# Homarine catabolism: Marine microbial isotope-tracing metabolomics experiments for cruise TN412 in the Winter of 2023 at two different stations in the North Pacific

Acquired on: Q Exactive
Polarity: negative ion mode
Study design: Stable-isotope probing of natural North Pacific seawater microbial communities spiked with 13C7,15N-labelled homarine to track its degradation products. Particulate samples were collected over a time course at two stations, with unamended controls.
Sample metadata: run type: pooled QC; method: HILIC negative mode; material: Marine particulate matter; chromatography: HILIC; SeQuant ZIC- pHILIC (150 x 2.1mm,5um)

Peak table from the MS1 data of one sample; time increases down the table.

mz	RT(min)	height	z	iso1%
61.017	24.52	4.2e5	-	-
61.017	24.52	4.2e5	-	-
443.354	24.52	3.0e5	-	-
357.885	24.52	2.9e5	-	-
800.771	24.52	2.8e5	-	-
91.021	24.52	1.9e5	-	-
527.830	24.52	1.9e5	-	-
674.777	24.54	4.1e5	-	-
727.760	24.54	4.1e5	-	-
661.453	24.54	3.8e5	-	-
304.902	24.54	2.4e5	-	-
168.972	24.54	1.7e5	-	-
124.014	24.54	1.4e5	-	-
72.008	24.55	4.4e5	-	-
410.867	24.55	3.7e5	-	-
378.874	24.55	3.7e5	-	-
576.802	24.55	3.5e5	-	-
193.073	24.55	3.3e5	-	-
873.380	24.55	3.2e5	-	-
569.315	24.55	2.8e5	-	-
129.030	24.55	2.7e5	-	-
112.003	24.55	2.2e5	-	-
662.771	24.55	2.0e5	-	-
116.034	24.55	1.8e5	-	-
516.831	24.56	3.7e5	-	-
443.853	24.56	3.1e5	-	-
87.019	24.56	2.8e5	-	-
369.386	24.56	2.2e5	-	-
82.974	24.58	1.6e5	-	-
168.041	24.59	2.9e5	-	-
468.856	24.61	3.8e5	-	-
115.075	24.61	3.4e5	-	-
158.007	24.61	3.0e5	-	-
112.039	24.61	2.9e5	-	-
143.045	24.61	2.6e5	-	-
151.062	24.61	1.7e5	-	-
132.019	24.61	1.6e5	-	-
516.333	24.63	3.5e5	-	-
640.789	24.63	2.7e5	-	-
697.438	24.63	2.4e5	-	-
165.041	24.63	2.4e5	-	-
213.073	24.63	2.3e5	-	-
833.741	24.64	3.6e5	-	-
845.725	24.64	2.9e5	-	-
226.892	24.64	1.4e5	-	-
732.761	24.66	3.3e5	-	-
507.334	24.66	2.6e5	-	-
87.044	24.66	2.4e5	-	-
758.785	24.66	2.2e5	-	-
335.398	24.66	2.1e5	-	-
139.993	24.66	1.9e5	-	-
71.982	24.67	4.3e5	-	-
157.015	24.67	3.3e5	-	-
697.281	24.67	2.0e5	-	-
73.028	24.67	2.0e5	-	-
145.978	24.69	3.9e5	-	-
171.067	24.69	1.8e5	-	-
752.766	24.70	3.0e5	-	-
789.781	24.70	2.9e5	-	-
485.854	24.70	2.9e5	-	-
313.918	24.70	2.5e5	-	-
81.990	24.70	2.0e5	-	-
644.299	24.70	2.0e5	-	-
719.430	24.72	4.0e5	-	-
739.428	24.72	3.6e5	-	-
761.251	24.72	2.8e5	-	-
830.731	24.72	2.5e5	-	-
155.045	24.72	2.5e5	-	-
376.881	24.72	2.5e5	-	-
205.073	24.72	2.5e5	-	-
162.030	24.72	2.1e5	-	-
146.979	24.72	2.0e5	-	-
800.770	24.73	3.6e5	-	-
697.440	24.73	1.7e5	-	-
758.784	24.75	4.1e5	-	-
864.718	24.75	3.9e5	-	-
697.107	24.75	3.8e5	-	-
101.023	24.75	2.7e5	-	-
561.319	24.75	2.6e5	-	-
69.016	24.75	2.5e5	-	-
143.107	24.75	2.0e5	-	-
738.112	24.76	4.1e5	-	-
549.818	24.76	3.3e5	-	-
155.964	24.76	2.4e5	-	-
375.376	24.76	2.3e5	-	-
769.771	24.78	4.2e5	-	-
377.902	24.78	4.0e5	-	-
747.788	24.78	3.9e5	-	-
708.269	24.78	3.2e5	-	-
93.033	24.78	3.0e5	-	-
569.814	24.78	2.6e5	-	-
61.115	24.78	2.4e5	-	-
599.834	24.78	2.2e5	-	-
82.974	24.78	2.1e5	-	-
128.980	24.79	2.0e5	-	-
124.971	24.81	3.0e5	-	-
515.851	24.81	2.5e5	-	-
682.124	24.82	4.1e5	-	-
825.060	24.82	4.0e5	-	-
704.106	24.82	3.9e5	-	-
